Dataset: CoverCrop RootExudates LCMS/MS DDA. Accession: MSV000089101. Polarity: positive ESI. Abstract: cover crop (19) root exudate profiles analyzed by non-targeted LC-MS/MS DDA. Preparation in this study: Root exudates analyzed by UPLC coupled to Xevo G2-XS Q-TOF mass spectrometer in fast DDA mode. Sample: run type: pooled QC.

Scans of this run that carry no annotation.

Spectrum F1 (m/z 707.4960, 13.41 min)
No. mass/charge Abund
1 109.0907 56.1
2 117.0894 63.7
3 203.0920 37.9
4 275.1994 44.0
5 357.2404 42.5
6 390.1379 40.9
7 441.2936 48.5
8 509.3055 51.6
9 523.2945 36.4
10 546.4431 36.4
11 551.3303 36.4
12 555.3676 36.4
13 588.4482 40.9
14 646.5137 42.5
15 663.4377 100.0
16 663.4649 80.4
17 667.4412 56.1
18 672.5565 37.9

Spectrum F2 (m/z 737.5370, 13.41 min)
No. mass/charge Abund
1 117.0939 76.9
2 133.1036 39.7
3 175.1190 35.9
4 231.1700 85.9
5 233.1772 32.0
6 235.1753 35.9
7 255.2141 48.7
8 365.2179 32.0
9 371.1788 34.6
10 413.2929 46.1
11 447.3133 100.0
12 453.3612 39.7
13 510.4106 41.0
14 546.3963 60.2
15 578.4710 52.5
16 579.4326 33.3
17 621.4218 38.5
18 633.4705 38.5

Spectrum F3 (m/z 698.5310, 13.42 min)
No. mass/charge Abund
1 83.0877 43.1
2 100.1066 39.7
3 100.1129 100.0
4 101.1096 41.4
5 207.1284 58.6
6 215.1646 70.7
7 266.1765 44.8
8 298.2080 91.4
9 336.3154 39.7
10 458.3517 46.6
11 463.1938 41.4
12 484.3685 39.7
13 489.2431 41.4
14 535.4914 46.6
15 556.2842 69.0
16 653.5510 46.6
17 657.6556 87.9
18 667.4874 77.6

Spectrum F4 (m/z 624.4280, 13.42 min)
No. mass/charge Abund
1 166.1155 86.6
2 166.1304 48.0
3 186.1151 30.7
4 203.1120 32.0
5 258.1561 34.7
6 266.2092 82.7
7 280.2529 29.3
8 284.2167 88.0
9 339.2899 34.7
10 340.2539 44.0
11 373.2520 37.3
12 385.2145 40.0
13 387.2369 76.0
14 397.3339 100.0
15 453.3277 38.7
16 545.4115 38.7
17 606.5129 50.9
18 607.5090 30.7

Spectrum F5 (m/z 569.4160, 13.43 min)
No. mass/charge Abund
1 85.1046 31.4
2 89.0572 100.0
3 89.0634 25.7
4 119.0865 27.2
5 133.0898 99.5
6 177.1176 20.9
7 177.1335 18.9
8 219.1276 19.9
9 227.1756 76.5
10 257.2313 20.9
11 299.2162 45.0
12 327.2041 29.3
13 327.2140 30.4
14 385.3452 26.2
15 433.2278 27.2
16 490.4661 20.9
17 530.2429 19.9
18 546.2004 19.9

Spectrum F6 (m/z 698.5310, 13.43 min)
No. mass/charge Abund
1 100.1102 52.8
2 100.1178 100.0
3 154.0621 22.2
4 203.1742 22.2
5 221.2246 22.2
6 254.1311 18.5
7 275.1097 22.2
8 311.3059 41.7
9 313.2897 95.4
10 343.1022 18.5
11 360.3982 23.2
12 376.2549 21.3
13 413.2887 31.5
14 499.2870 41.1
15 559.5018 24.1
16 597.0336 26.9
17 657.4821 25.9
18 663.5007 30.6

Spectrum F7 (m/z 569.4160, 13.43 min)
No. mass/charge Abund
1 131.0678 61.9
2 131.0898 57.1
3 133.1048 44.5
4 156.0735 36.5
5 177.1208 36.5
6 189.1659 50.8
7 217.0934 52.4
8 252.1903 39.7
9 316.2170 63.5
10 328.2267 73.0
11 371.2240 39.7
12 371.2350 55.6
13 377.3386 39.7
14 395.0795 100.0
15 471.4393 85.7
16 473.2472 38.1
17 499.4376 55.6
18 525.2170 38.1

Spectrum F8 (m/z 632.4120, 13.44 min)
No. mass/charge Abund
1 157.1057 62.0
2 243.1757 41.4
3 279.2425 48.3
4 295.1419 48.3
5 327.2845 100.0
6 361.7382 58.6
7 387.2259 62.0
8 411.1965 41.4
9 418.2919 43.1
10 454.4548 58.6
11 477.3187 65.5
12 496.4958 89.7
13 523.3153 46.6
14 534.8336 41.4
15 537.2145 44.8
16 562.0576 48.3
17 604.3474 63.8
18 615.4568 75.8

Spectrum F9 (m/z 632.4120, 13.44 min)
No. mass/charge Abund
1 87.0497 76.8
2 255.1553 59.0
3 256.2307 35.7
4 285.2135 37.5
5 303.1375 37.5
6 322.1813 37.5
7 349.1869 41.1
8 359.7047 62.5
9 359.7252 55.4
10 362.2057 41.1
11 377.2232 42.9
12 411.2028 44.6
13 450.9587 67.9
14 465.2942 39.3
15 502.4085 39.3
16 529.4944 71.4
17 574.5180 100.0
18 604.7534 48.2

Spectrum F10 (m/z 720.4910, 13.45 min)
No. mass/charge Abund
1 115.0824 8.5
2 202.1082 6.8
3 230.0631 6.5
4 238.1781 6.5
5 259.2539 5.7
6 269.2190 7.4
7 282.1870 6.3
8 291.2397 11.1
9 366.2176 7.4
10 399.2565 8.3
11 407.3583 7.1
12 424.2568 6.5
13 436.3583 6.3
14 457.3332 8.0
15 491.3679 6.3
16 588.4713 6.8
17 703.9608 6.0
18 720.4944 100.0

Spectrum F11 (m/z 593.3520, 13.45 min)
No. mass/charge Abund
1 165.0411 27.9
2 269.1957 16.7
3 295.2337 17.5
4 309.3307 95.6
5 310.3121 57.5
6 310.3204 21.9
7 327.3260 43.7
8 327.3346 100.0
9 327.3496 21.5
10 380.2422 20.7
11 397.3318 19.1
12 409.2728 22.3
13 471.3347 17.5
14 513.3845 21.5
15 534.3577 20.7
16 553.2937 44.6
17 565.3969 23.1
18 575.4658 19.1

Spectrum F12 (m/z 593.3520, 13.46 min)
No. mass/charge Abund
1 97.0985 16.5
2 139.9147 14.6
3 211.1064 19.5
4 225.1547 29.3
5 309.2081 19.5
6 309.3270 51.2
7 309.3389 23.0
8 310.3145 100.0
9 311.3113 16.5
10 327.3321 60.4
11 328.3427 18.9
12 405.8387 17.7
13 423.1746 16.5
14 447.2840 15.9
15 487.4533 17.7
16 548.2714 18.3
17 557.4201 19.5
18 565.3612 15.9

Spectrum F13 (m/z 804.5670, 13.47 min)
No. mass/charge Abund
1 93.0694 22.0
2 99.1152 24.4
3 133.0879 25.6
4 207.0666 31.7
5 210.1477 23.2
6 225.1607 100.0
7 349.2526 26.8
8 350.1715 22.0
9 391.3273 26.8
10 550.4713 34.2
11 563.3521 26.8
12 567.3918 22.0
13 678.3630 35.4
14 731.5347 25.6
15 742.5685 24.4
16 759.5801 37.8
17 777.3700 22.0
18 802.3790 22.0

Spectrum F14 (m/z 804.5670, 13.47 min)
No. mass/charge Abund
1 117.0914 10.7
2 197.2344 15.0
3 354.2270 12.8
4 444.8161 11.8
5 455.3507 16.6
6 535.3576 18.7
7 625.6317 11.2
8 647.3517 21.9
9 662.5193 13.4
10 713.4531 15.0
11 726.4937 15.0
12 758.5128 11.8
13 765.6183 13.4
14 769.4468 11.8
15 769.5197 12.3
16 786.5304 33.2
17 791.4420 15.0
18 804.5573 100.0

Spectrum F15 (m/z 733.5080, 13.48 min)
No. mass/charge Abund
1 74.0946 16.8
2 97.0713 30.0
3 197.0843 28.2
4 291.2142 16.8
5 347.2699 57.4
6 351.2822 17.7
7 373.2339 18.5
8 382.1525 17.7
9 409.1942 21.2
10 417.2510 18.5
11 418.1409 17.7
12 458.3708 21.2
13 462.3249 63.5
14 483.3032 18.5
15 591.3858 18.5
16 628.9472 20.3
17 688.5331 22.9
18 733.5119 100.0

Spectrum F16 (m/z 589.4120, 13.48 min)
No. mass/charge Abund
1 100.1066 36.5
2 161.0560 38.4
3 221.1524 38.4
4 242.1192 36.5
5 245.0258 82.6
6 250.2536 36.5
7 255.2302 36.5
8 284.2293 67.3
9 321.1790 38.4
10 366.2794 44.2
11 405.3451 50.0
12 421.2280 50.0
13 447.1125 40.4
14 485.3385 40.4
15 488.4063 42.3
16 488.8248 100.0
17 508.9677 36.5
18 560.8246 38.4

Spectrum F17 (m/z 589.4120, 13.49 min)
No. mass/charge Abund
1 138.0484 61.2
2 143.0867 79.6
3 153.1292 98.0
4 255.1489 100.0
5 280.8909 40.8
6 291.1910 53.1
7 320.2220 42.9
8 333.3002 44.9
9 347.2773 55.1
10 358.9404 49.0
11 415.8563 42.9
12 423.2924 46.9
13 433.2618 71.4
14 497.3233 61.2
15 503.3174 40.8
16 531.3559 73.5
17 571.5015 81.7
18 571.5460 40.8

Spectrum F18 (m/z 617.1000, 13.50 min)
No. mass/charge Abund
1 109.0996 37.5
2 183.1795 46.4
3 281.2788 37.5
4 282.0370 35.7
5 282.0469 46.4
6 327.2501 66.1
7 328.2496 64.3
8 328.2614 48.2
9 329.2494 35.7
10 386.2685 100.0
11 413.2907 53.6
12 418.3346 44.6
13 453.5076 42.9
14 482.3006 41.1
15 516.3177 41.1
16 543.3353 69.6
17 577.3853 53.6
18 590.4774 37.5

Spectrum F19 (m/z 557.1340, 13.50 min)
No. mass/charge Abund
1 122.0969 59.5
2 124.0840 66.6
3 133.0859 57.1
4 175.1522 73.8
5 177.1118 57.1
6 185.1510 47.6
7 215.1319 61.9
8 217.1142 100.0
9 260.2040 42.8
10 263.1766 47.6
11 279.0949 50.0
12 296.1818 57.1
13 327.1982 52.4
14 501.3424 47.6
15 522.4017 47.6
16 538.9769 42.8
17 539.4760 90.5

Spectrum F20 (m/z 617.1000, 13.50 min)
No. mass/charge Abund
1 109.1028 33.4
2 179.1415 39.4
3 209.1667 47.0
4 217.1918 53.0
5 244.2213 48.5
6 285.2373 33.4
7 327.2599 100.0
8 328.2607 68.2
9 390.3670 36.4
10 421.3443 34.8
11 454.3745 37.9
12 483.2980 60.6
13 492.2974 37.9
14 527.4515 37.9
15 529.4980 33.4
16 555.5107 48.5
17 577.3563 39.4
18 609.9520 34.8

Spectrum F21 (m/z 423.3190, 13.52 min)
No. mass/charge Abund
1 85.0936 50.0
2 95.0859 55.5
3 100.1128 55.5
4 107.0867 50.0
5 123.1130 72.2
6 133.0837 66.6
7 140.1041 63.9
8 171.1183 61.1
9 177.1236 52.8
10 183.0315 61.1
11 195.0716 100.0
12 195.1221 52.8
13 198.0533 55.5
14 199.1534 58.3
15 213.0908 69.4
16 228.8759 86.1
17 291.1216 55.5
18 405.2516 66.6

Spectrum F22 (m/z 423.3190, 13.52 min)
No. mass/charge Abund
1 88.0228 73.8
2 133.0871 100.0
3 145.1011 45.2
4 163.1497 54.7
5 179.1755 97.6
6 261.1858 76.2
7 270.0570 54.7
8 307.3340 50.0
9 351.2739 45.2
10 379.0945 59.5
11 382.9732 45.2
12 383.2093 57.1
13 383.3296 54.7

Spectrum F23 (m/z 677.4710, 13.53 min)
No. mass/charge Abund
1 117.0899 5.8
2 159.1222 9.8
3 175.1306 6.7
4 199.1243 6.4
5 233.1763 8.7
6 261.1543 6.1
7 282.1305 9.8
8 362.2273 5.8
9 364.2232 6.1
10 373.2174 7.5
11 405.3350 7.5
12 426.8359 7.8
13 478.3550 6.4
14 478.3785 5.8
15 597.4767 5.8
16 635.4657 7.2
17 643.4758 8.4
18 677.4765 100.0

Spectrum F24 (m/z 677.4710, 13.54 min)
No. mass/charge Abund
1 131.0600 37.9
2 137.0966 56.9
3 161.1259 37.9
4 178.1104 41.4
5 207.1335 36.2
6 221.2375 100.0
7 341.1903 53.4
8 369.3602 36.2
9 374.1569 62.0
10 421.2848 41.4
11 436.2746 41.4
12 447.3237 37.9
13 465.2398 44.8
14 505.3040 60.3
15 525.3741 34.5
16 537.4948 56.9
17 641.4029 84.4
18 661.4583 43.1

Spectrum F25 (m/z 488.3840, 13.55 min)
No. mass/charge Abund
1 93.0694 36.7
2 99.0779 44.9
3 133.0825 42.9
4 195.1205 51.0
5 270.1466 100.0
6 327.2021 57.2
7 402.9615 57.2
8 429.2888 40.8
9 429.3444 53.0
10 447.3283 57.2
11 470.1982 36.7
12 470.4054 40.8

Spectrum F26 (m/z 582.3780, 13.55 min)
No. mass/charge Abund
1 87.0416 53.2
2 167.0147 37.1
3 201.1264 72.6
4 215.0491 41.9
5 215.0571 76.0
6 221.0947 40.3
7 221.1145 38.7
8 269.2563 53.2
9 301.1573 35.5
10 395.1999 46.8
11 421.3395 74.2
12 455.0132 32.2
13 484.2668 30.6
14 526.3901 37.1
15 534.0131 100.0
16 536.5076 32.2
17 564.3483 64.5
18 582.3746 98.6

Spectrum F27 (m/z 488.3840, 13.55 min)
No. mass/charge Abund
1 151.0503 72.0
2 187.1526 100.0
3 201.1274 84.0
4 225.1686 72.0
5 333.2751 96.0
6 428.4138 76.0
7 447.3641 100.0
8 447.3967 76.0

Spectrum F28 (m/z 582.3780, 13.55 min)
No. mass/charge Abund
1 123.1184 40.0
2 145.1253 100.0
3 147.1200 40.0
4 169.1948 66.7
5 171.0786 51.1
6 186.1173 46.7
7 210.1612 53.4
8 215.0701 46.7
9 269.1802 44.5
10 271.1143 75.6
11 271.1548 66.7
12 317.1215 42.2
13 365.2902 44.5
14 537.3084 66.7
15 565.5029 40.0
16 576.7554 42.2

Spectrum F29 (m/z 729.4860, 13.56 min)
No. mass/charge Abund
1 199.0941 47.4
2 220.1851 40.3
3 227.1307 40.3
4 287.0534 56.1
5 310.2450 42.1
6 311.3112 100.0
7 327.2004 40.3
8 369.3427 63.2
9 476.2914 36.9
10 488.2987 36.9
11 588.4305 43.9
12 621.4240 36.9
13 623.4351 63.2
14 627.4178 40.3
15 631.5000 36.9
16 634.4523 42.1
17 651.4946 49.1
18 688.4307 52.6

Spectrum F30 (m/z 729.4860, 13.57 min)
No. mass/charge Abund
1 109.1047 3.5
2 111.0504 6.2
3 214.1614 5.9
4 233.1868 8.4
5 369.2082 3.3
6 385.1637 7.1
7 395.3597 3.5
8 421.2852 5.4
9 429.2846 3.8
10 432.3580 3.2
11 447.3278 3.2
12 471.8841 3.7
13 592.3506 5.2
14 651.4164 7.3
15 667.5339 4.4
16 695.5695 5.4
17 712.1946 3.5
18 729.4830 100.0

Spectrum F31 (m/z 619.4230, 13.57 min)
No. mass/charge Abund
1 85.0981 7.3
2 119.0904 6.7
3 180.1395 9.7
4 193.2057 6.1
5 245.0598 8.5
6 263.2249 6.1
7 269.2500 6.1
8 299.0763 7.3
9 335.1722 7.0
10 345.1895 7.3
11 379.2547 7.6
12 578.5540 8.2
13 583.4617 8.2
14 585.4260 13.1
15 588.4308 6.7
16 589.5586 6.7
17 592.5076 6.7
18 619.4246 100.0

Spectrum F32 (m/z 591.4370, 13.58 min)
No. mass/charge Abund
1 100.1094 17.3
2 113.0651 22.2
3 145.0863 28.8
4 149.0612 15.6
5 157.1071 17.3
6 172.0771 24.7
7 195.1211 17.3
8 209.0815 15.6
9 279.2034 32.1
10 293.1904 18.9
11 297.2797 27.2
12 312.1633 16.5
13 403.2483 16.5
14 469.3020 16.5
15 472.0295 18.9
16 518.4630 20.6
17 551.3892 100.0
18 574.5240 65.0

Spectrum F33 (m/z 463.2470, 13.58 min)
No. mass/charge Abund
1 109.0274 5.1
2 119.0840 3.7
3 204.1832 4.0
4 250.2111 5.1
5 274.1688 3.0
6 292.2283 3.7
7 301.1708 3.0
8 325.2049 3.5
9 364.3156 3.2
10 383.3140 100.0
11 384.3112 13.7
12 408.2488 3.7
13 417.2602 5.9
14 445.4205 3.4

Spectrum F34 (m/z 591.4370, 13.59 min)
No. mass/charge Abund
1 87.0461 20.5
2 111.1160 25.0
3 115.0857 60.2
4 128.1447 22.7
5 147.1142 21.6
6 149.0470 20.5
7 206.1229 25.0
8 231.1620 40.9
9 298.2722 30.7
10 349.7293 34.1
11 389.2520 22.7
12 483.2080 27.3
13 510.1340 22.7
14 551.4123 100.0
15 563.3969 36.4
16 574.5282 53.4
17 575.4345 23.9
18 591.4306 62.5

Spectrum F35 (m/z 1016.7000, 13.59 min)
No. mass/charge Abund
1 203.1214 19.9
2 318.2031 18.4
3 327.2533 100.0
4 355.2962 18.4
5 401.2307 19.2
6 486.2571 34.2
7 487.2543 27.0
8 527.3559 97.9
9 528.3738 78.0
10 529.2693 28.4
11 530.2844 19.2
12 660.8864 17.0
13 727.4472 17.7
14 728.4852 33.3
15 729.3712 16.3
16 774.5901 17.0
17 856.5040 19.9
18 968.5875 19.2

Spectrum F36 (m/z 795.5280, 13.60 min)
No. mass/charge Abund
1 101.0617 54.4
2 239.1557 100.0
3 250.1664 41.3
4 298.2477 63.0
5 317.1081 97.9
6 383.3243 39.1
7 440.2776 45.7
8 444.7860 87.0
9 449.2978 43.5
10 539.3953 39.1
11 539.9877 74.0
12 553.3790 39.1
13 594.3743 43.5
14 649.6177 82.6
15 716.5514 45.7
16 760.5955 39.1
17 768.4729 47.9
18 778.5945 65.2

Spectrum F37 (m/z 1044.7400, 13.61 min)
No. mass/charge Abund
1 157.1240 14.8
2 244.1595 9.9
3 327.2645 9.4
4 415.3198 28.6
5 428.7757 14.3
6 527.3624 12.8
7 569.4214 11.8
8 586.2690 10.8
9 592.3829 12.8
10 619.2431 18.2
11 689.1862 13.8
12 695.9368 16.3
13 727.4922 15.3
14 745.4976 23.2
15 757.1171 11.8
16 765.4720 9.9
17 1028.7006 11.8
18 1044.7494 100.0

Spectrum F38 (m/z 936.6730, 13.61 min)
No. mass/charge Abund
1 90.0669 20.2
2 231.1659 30.7
3 346.2203 18.4
4 369.2745 19.3
5 387.2730 100.0
6 413.2938 21.1
7 452.2567 17.5
8 484.4204 43.9
9 512.9136 24.6
10 531.4056 18.4
11 665.4152 20.2
12 694.7592 20.2
13 711.4333 17.5
14 729.0236 28.9
15 786.5580 17.5
16 919.5774 20.2
17 919.7657 25.4
18 921.2462 21.1

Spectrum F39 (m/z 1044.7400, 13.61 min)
No. mass/charge Abund
1 117.0888 24.1
2 279.1516 33.7
3 405.1328 25.3
4 519.8370 21.7
5 530.2823 21.7
6 655.4195 100.0
7 683.1285 44.6
8 727.4605 22.9
9 727.9724 44.6
10 745.4747 33.7
11 854.0833 21.7
12 882.6159 21.7
13 890.0925 33.7
14 896.6539 25.3
15 913.3179 33.7
16 927.6132 22.9
17 959.5772 21.7
18 997.8716 25.3

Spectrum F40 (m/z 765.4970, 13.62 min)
No. mass/charge Abund
1 95.0882 70.9
2 117.0910 83.4
3 133.0943 47.9
4 153.8316 56.3
5 173.1223 75.0
6 227.1341 75.0
7 291.2307 100.0
8 299.7310 56.3
9 307.2681 72.9
10 405.2644 54.2
11 414.8300 100.0
12 430.0955 62.5
13 465.3505 52.1
14 602.4457 50.0
15 603.4203 62.5
16 647.0527 50.0
17 661.4644 70.9
18 710.5221 50.0

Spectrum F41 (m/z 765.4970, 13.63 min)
No. mass/charge Abund
1 117.0943 8.0
2 145.1055 2.7
3 153.0982 2.9
4 231.1431 3.5
5 244.1601 2.4
6 281.2560 3.0
7 287.0030 3.4
8 435.3138 2.7
9 438.2838 4.2
10 450.2862 3.4
11 465.3446 3.3
12 533.3499 2.7
13 561.4390 4.2
14 572.4736 2.9
15 622.4565 2.9
16 675.5250 3.3
17 737.8160 2.6
18 765.5050 100.0

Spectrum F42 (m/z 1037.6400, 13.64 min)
No. mass/charge Abund
1 233.1752 58.4
2 255.1617 35.1
3 291.2193 32.5
4 389.2837 23.4
5 490.4175 26.0
6 691.3963 23.4
7 695.1369 32.5
8 742.3139 29.9
9 789.1995 100.0
10 804.5515 26.0
11 806.8448 40.3
12 868.5786 23.4
13 874.6024 26.0
14 992.6370 26.0

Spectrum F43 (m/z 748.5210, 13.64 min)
No. mass/charge Abund
1 57.0286 25.0
2 101.0958 25.0
3 133.0875 28.6
4 157.1224 31.0
5 177.1148 28.6
6 203.1131 36.9
7 205.1623 28.6
8 219.1556 29.8
9 333.2109 32.1
10 353.7864 25.0
11 370.3070 27.4
12 502.4716 100.0
13 535.2556 44.1
14 574.3860 32.1
15 614.5022 46.4
16 703.5017 29.8
17 704.4926 33.3
18 713.4605 27.4

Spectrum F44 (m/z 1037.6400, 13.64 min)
No. mass/charge Abund
1 175.1297 48.7
2 244.0893 100.0
3 329.2242 56.8
4 474.3895 51.4
5 475.8153 91.9
6 511.4068 83.8
7 566.3893 54.1
8 615.0122 51.4
9 617.4604 56.8
10 637.6679 62.2
11 645.4950 73.0
12 765.4924 59.5
13 875.5440 64.9

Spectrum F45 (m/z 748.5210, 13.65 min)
No. mass/charge Abund
1 95.0819 66.6
2 100.1118 80.0
3 147.1092 83.4
4 148.1085 70.0
5 174.1322 76.7
6 281.2229 70.0
7 309.2368 60.0
8 353.0823 76.7
9 404.0294 80.0
10 415.2636 66.6
11 435.3815 96.7
12 537.1994 86.7
13 549.3923 66.6
14 563.3221 66.6
15 619.3651 100.0
16 642.5353 80.0
17 675.4743 100.0
18 691.3992 66.6

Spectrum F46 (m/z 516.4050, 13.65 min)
No. mass/charge Abund
1 132.0248 56.6
2 136.1072 34.0
3 205.1291 77.3
4 217.1756 39.6
5 247.1346 41.5
6 251.0403 47.2
7 290.2528 34.0
8 363.1800 67.9
9 426.2674 37.7
10 461.8842 43.4
11 473.2467 100.0

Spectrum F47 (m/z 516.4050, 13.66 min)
No. mass/charge Abund
1 88.0499 65.3
2 211.0950 40.8
3 251.0449 34.1
4 251.0551 59.8
5 311.2528 100.0
6 314.2093 57.2
7 327.2933 40.8
8 346.6869 49.0
9 403.2749 46.9
10 431.9559 36.8
11 438.8476 38.8
12 457.4641 42.9
13 459.3046 49.0
14 463.2813 100.0
15 509.1880 77.6

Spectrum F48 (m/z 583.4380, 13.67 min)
No. mass/charge Abund
1 89.0636 14.0
2 126.0943 13.4
3 133.0898 55.2
4 156.9862 12.8
5 171.1352 15.3
6 177.1209 15.3
7 177.1333 23.6
8 221.1354 13.6
9 277.1492 24.9
10 281.2389 13.4
11 289.1282 21.7
12 356.2836 24.3
13 371.2178 17.2
14 412.2652 18.5
15 415.2710 14.0
16 512.7693 13.4
17 575.4559 14.0
18 583.4382 100.0

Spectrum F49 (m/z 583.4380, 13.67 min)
No. mass/charge Abund
1 111.1070 23.1
2 133.0852 45.1
3 135.1149 24.2
4 193.1276 19.8
5 196.1285 23.1
6 221.1442 34.1
7 222.0779 27.5
8 225.1266 23.1
9 254.0723 29.7
10 327.2181 30.8
11 371.2270 100.0
12 377.3174 22.0
13 397.3116 22.0

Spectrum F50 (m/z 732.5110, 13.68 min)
No. mass/charge Abund
1 59.0498 53.7
2 83.0836 56.1
3 117.0958 100.0
4 143.1031 58.5
5 147.0988 48.8
6 177.1069 53.7
7 195.8301 48.8
8 237.2005 53.7
9 279.0893 78.1
10 398.3094 97.6
11 409.2700 73.2
12 464.3644 70.7
13 479.3684 51.2
14 497.4998 63.4
15 565.3666 73.2
16 701.4750 85.4
17 705.5361 65.8
18 719.6586 53.7

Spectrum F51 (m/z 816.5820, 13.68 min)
No. mass/charge Abund
1 177.1066 7.5
2 236.7847 5.1
3 293.1919 9.4
4 419.3062 15.9
5 465.3562 14.3
6 511.2231 5.7
7 565.8210 5.9
8 586.4478 12.1
9 602.2993 5.7
10 614.4595 5.4
11 619.3414 5.7
12 620.3885 6.7
13 693.9372 6.5
14 788.5808 6.5
15 799.6166 7.5
16 816.5920 100.0

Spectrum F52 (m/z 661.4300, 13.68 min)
No. mass/charge Abund
1 105.0687 40.4
2 139.1223 100.0
3 166.0807 57.7
4 191.1740 38.5
5 221.1167 76.9
6 235.1747 57.7
7 259.0715 65.4
8 379.2085 48.1
9 389.2580 78.8
10 423.2589 40.4
11 440.2924 65.4
12 459.2754 42.3
13 539.2254 92.3
14 551.3514 40.4
15 582.4026 78.8
16 608.5573 48.1
17 626.4359 46.2
18 644.4231 44.2

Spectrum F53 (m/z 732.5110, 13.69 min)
No. mass/charge Abund
1 130.0971 13.4
2 187.1334 15.5
3 200.1805 18.3
4 266.1598 14.8
5 301.2050 15.5
6 308.1620 14.8
7 397.2524 12.7
8 403.3875 29.5
9 435.2667 17.6
10 462.2984 15.5
11 483.8420 12.7
12 503.4455 12.7
13 505.4092 12.7
14 562.3356 14.1
15 668.4655 14.8
16 672.5910 13.4
17 714.5666 12.7
18 732.5165 100.0

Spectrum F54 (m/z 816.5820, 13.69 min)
No. mass/charge Abund
1 88.0761 50.0
2 100.0811 100.0
3 144.0714 62.5
4 145.0891 75.0
5 185.0815 62.5
6 265.2448 67.5
7 306.2297 60.0
8 312.2580 57.5
9 335.2359 82.5
10 338.2090 65.0
11 344.3077 87.5
12 558.8102 57.5
13 563.3765 50.0
14 613.9964 67.5
15 635.4600 50.0
16 651.4949 60.0
17 658.4509 57.5
18 811.0174 87.5

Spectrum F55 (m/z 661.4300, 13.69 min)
No. mass/charge Abund
1 68.0515 14.7
2 127.0388 20.4
3 138.1277 14.7
4 139.1040 13.3
5 223.2378 16.8
6 265.1067 19.7
7 269.1743 21.1
8 278.1370 19.7
9 315.2914 16.1
10 321.1322 14.7
11 409.7820 31.6
12 461.1942 16.1
13 551.3266 16.8
14 554.3104 21.1
15 607.3784 16.8
16 619.3848 14.0
17 640.9210 14.0
18 661.4393 100.0

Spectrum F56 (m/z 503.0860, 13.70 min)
No. mass/charge Abund
1 133.0875 5.6
2 143.1120 5.6
3 147.0646 17.1
4 148.0670 5.3
5 221.0846 9.4
6 222.0867 9.7
7 247.2399 5.3
8 277.1716 10.9
9 279.1631 6.1
10 281.0541 100.0
11 282.0560 6.6
12 296.1683 10.9
13 327.9653 6.1
14 341.0182 7.4
15 379.7953 5.3
16 393.7657 7.6
17 432.2616 5.6
18 494.9909 12.2

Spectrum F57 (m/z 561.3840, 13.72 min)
No. mass/charge Abund
1 99.0816 47.5
2 135.1129 47.5
3 143.1027 45.0
4 155.1089 67.5
5 179.1078 67.5
6 186.0903 45.0
7 232.1357 47.5
8 235.2121 67.5
9 245.2247 45.0
10 376.3769 100.0
11 506.2020 67.5
12 515.4397 45.0
13 521.3962 45.0

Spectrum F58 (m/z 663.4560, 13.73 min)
No. mass/charge Abund
1 135.0725 5.8
2 143.0897 4.8
3 288.2653 5.0
4 313.1905 5.2
5 326.3170 12.5
6 439.3707 9.1
7 495.2775 7.2
8 504.4213 7.4
9 515.1487 5.8
10 551.3264 18.1
11 552.3574 11.3
12 553.3113 9.9
13 582.9539 6.2
14 603.4766 5.8
15 605.4918 8.2
16 607.3485 8.0
17 607.3767 5.0
18 663.4586 100.0

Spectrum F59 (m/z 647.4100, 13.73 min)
No. mass/charge Abund
1 108.0842 51.1
2 114.0544 42.6
3 284.2677 51.1
4 287.0744 44.7
5 293.2092 38.3
6 322.2642 42.6
7 323.2272 42.6
8 389.2677 76.6
9 391.1273 42.6
10 394.9802 63.8
11 548.3564 46.8
12 551.3492 53.2
13 574.4408 51.1
14 589.3860 51.1
15 591.3802 53.2
16 601.5127 100.0
17 637.4016 57.4
18 643.6353 46.8

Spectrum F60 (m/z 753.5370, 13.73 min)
No. mass/charge Abund
1 116.1071 47.7
2 175.1381 100.0
3 245.1983 68.2
4 259.1700 47.7
5 307.2695 61.4
6 331.0065 90.9
7 349.0942 47.7
8 407.3019 47.7
9 419.2414 50.0
10 448.2613 47.7
11 516.8909 50.0
12 542.3676 52.3
13 584.3939 54.6
14 595.1189 59.1
15 600.4323 54.6
16 690.5016 65.9
17 726.4861 70.5
18 747.4229 52.3

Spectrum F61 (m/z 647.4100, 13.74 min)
No. mass/charge Abund
1 145.0743 77.5
2 153.2012 52.5
3 155.1108 77.5
4 171.0821 52.5
5 205.1686 77.5
6 283.2634 60.0
7 341.0261 50.0
8 363.2460 60.0
9 397.1754 85.0
10 405.2285 100.0
11 423.1739 50.0
12 462.3327 62.5
13 536.3088 55.0
14 548.9426 57.5
15 587.5374 62.5
16 591.3660 62.5
17 599.1633 52.5
18 619.3947 60.0

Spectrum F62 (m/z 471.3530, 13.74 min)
No. mass/charge Abund
1 84.0564 15.3
2 143.0638 15.3
3 147.0773 21.7
4 151.0782 12.7
5 164.1157 10.6
6 165.0893 37.0
7 177.1006 15.8
8 179.1046 10.6
9 188.1104 17.4
10 191.1087 28.0
11 207.0988 100.0
12 207.1094 26.1
13 208.1003 38.6
14 247.1361 40.2
15 263.2490 24.3
16 275.2093 15.3
17 387.3498 11.1
18 453.3288 12.7

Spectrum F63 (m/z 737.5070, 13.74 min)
No. mass/charge Abund
1 197.1149 7.0
2 226.2147 5.2
3 231.1591 10.0
4 249.1453 7.0
5 313.2632 5.0
6 326.2313 6.5
7 352.1258 4.7
8 496.3839 5.2
9 501.7458 5.0
10 574.4367 5.2
11 639.5672 5.2
12 655.9521 5.0
13 692.4871 4.5
14 710.3841 7.0
15 712.8013 4.7
16 721.4705 4.5
17 737.5067 100.0

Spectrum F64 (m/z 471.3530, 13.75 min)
No. mass/charge Abund
1 137.0916 11.9
2 147.0777 17.5
3 165.0927 11.9
4 177.0959 18.8
5 205.1232 11.3
6 205.1320 13.1
7 207.1080 100.0
8 208.1004 11.9
9 247.1362 25.0
10 247.1509 11.3
11 314.2194 11.3
12 358.3039 12.5
13 412.3077 13.8
14 435.3174 13.1

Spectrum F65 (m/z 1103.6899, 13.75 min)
No. mass/charge Abund
1 111.0754 48.8
2 521.0565 100.0
3 794.3705 58.5
4 928.5639 60.9
5 988.7149 56.1
6 1019.9968 78.0
7 1048.5875 43.9
8 1054.6840 48.8

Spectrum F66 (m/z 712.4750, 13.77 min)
No. mass/charge Abund
1 95.0863 4.5
2 137.1084 5.5
3 343.0176 5.7
4 362.2567 4.5
5 374.2122 16.1
6 454.3479 4.5
7 468.8247 10.4
8 480.3305 5.5
9 483.3654 6.2
10 542.3249 4.5
11 545.3211 5.9
12 562.3176 8.6
13 563.3778 5.7
14 616.3286 8.1
15 622.4226 5.0
16 671.4311 6.2
17 672.9944 4.5
18 712.4830 100.0

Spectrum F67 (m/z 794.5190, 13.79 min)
No. mass/charge Abund
1 117.0948 8.3
2 146.8592 3.6
3 157.1191 2.2
4 175.1232 2.3
5 267.1260 2.5
6 270.7121 8.7
7 367.3309 4.6
8 424.3350 2.5
9 463.3592 2.9
10 465.3236 3.2
11 509.3562 3.7
12 517.3959 3.5
13 542.3741 2.2
14 606.3610 3.1
15 659.4012 2.2
16 746.0158 2.2
17 756.5076 2.6
18 794.5283 100.0

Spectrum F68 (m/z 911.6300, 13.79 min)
No. mass/charge Abund
1 187.1005 3.7
2 253.2154 3.3
3 270.7194 5.9
4 429.3386 4.6
5 481.3450 4.1
6 577.4303 3.3
7 722.8201 3.7
8 786.5284 3.3
9 811.6124 3.7
10 826.6341 4.6
11 829.9205 3.3
12 853.5711 3.5
13 864.5250 4.2
14 870.9678 3.3
15 905.5065 4.2
16 911.6176 100.0

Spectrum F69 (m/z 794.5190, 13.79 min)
No. mass/charge Abund
1 87.0423 13.3
2 108.0901 8.0
3 115.0727 7.4
4 117.0888 5.9
5 159.1090 7.4
6 159.1337 11.2
7 215.1406 5.9
8 261.7184 20.1
9 458.8506 7.7
10 523.9075 7.4
11 556.4133 7.7
12 581.4525 8.3
13 586.4524 10.3
14 623.9409 6.2
15 627.6130 7.4
16 643.4632 6.5
17 777.3645 6.5
18 794.5188 100.0

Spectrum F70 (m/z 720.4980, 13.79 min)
No. mass/charge Abund
1 208.1732 20.0
2 252.2021 53.3
3 283.2348 25.7
4 311.3275 20.9
5 352.1667 20.0
6 443.2949 28.6
7 477.3691 22.9
8 568.8503 25.7
9 594.8928 26.7
10 628.5402 23.8
11 665.6516 23.8
12 677.2665 20.0
13 678.0232 21.9
14 679.4789 23.8
15 685.7008 23.8
16 700.5434 31.4
17 704.3662 27.6
18 720.5042 100.0

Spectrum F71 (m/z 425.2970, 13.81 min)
No. mass/charge Abund
1 55.0489 30.7
2 85.1049 18.4
3 98.1031 18.4
4 111.1228 23.5
5 119.0643 50.2
6 155.0707 19.4
7 296.2627 18.4
8 375.3817 20.5
9 384.2018 31.7
10 385.1793 33.8
11 385.9469 22.5
12 408.2765 24.6
13 421.4012 20.5
14 425.3010 100.0

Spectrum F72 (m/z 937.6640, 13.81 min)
No. mass/charge Abund
1 117.0831 40.0
2 223.0956 25.0
3 277.1877 26.3
4 309.2248 31.2
5 341.3429 31.2
6 359.7462 41.2
7 426.2818 45.0
8 550.6570 52.5
9 551.5242 73.7
10 619.4017 30.0
11 644.5295 31.2
12 682.5349 100.0
13 721.5278 42.5
14 741.5867 45.0
15 746.0087 26.3
16 771.5348 31.2
17 852.4448 41.2
18 937.6632 61.3

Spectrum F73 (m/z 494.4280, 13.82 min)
No. mass/charge Abund
1 100.1084 8.6
2 100.1175 10.5
3 124.1122 3.9
4 125.0988 6.8
5 138.0932 8.3
6 152.0969 16.1
7 152.1062 100.0
8 152.1149 51.6
9 153.1121 8.0
10 156.1017 3.5
11 170.1198 18.5
12 238.1844 3.7
13 245.2308 4.3
14 252.1958 39.8
15 253.2094 4.3
16 256.2344 4.8
17 302.9292 3.7
18 439.2097 7.4

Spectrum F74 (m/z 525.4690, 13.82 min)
No. mass/charge Abund
1 89.0672 2.2
2 128.0674 2.3
3 128.0745 3.1
4 133.0887 7.1
5 182.1549 4.8
6 182.1646 2.4
7 188.0784 2.3
8 210.1505 100.0
9 211.1528 9.1
10 480.4160 2.4
11 480.4348 11.3
12 480.4568 2.1
13 481.4428 12.9
14 508.4734 4.0
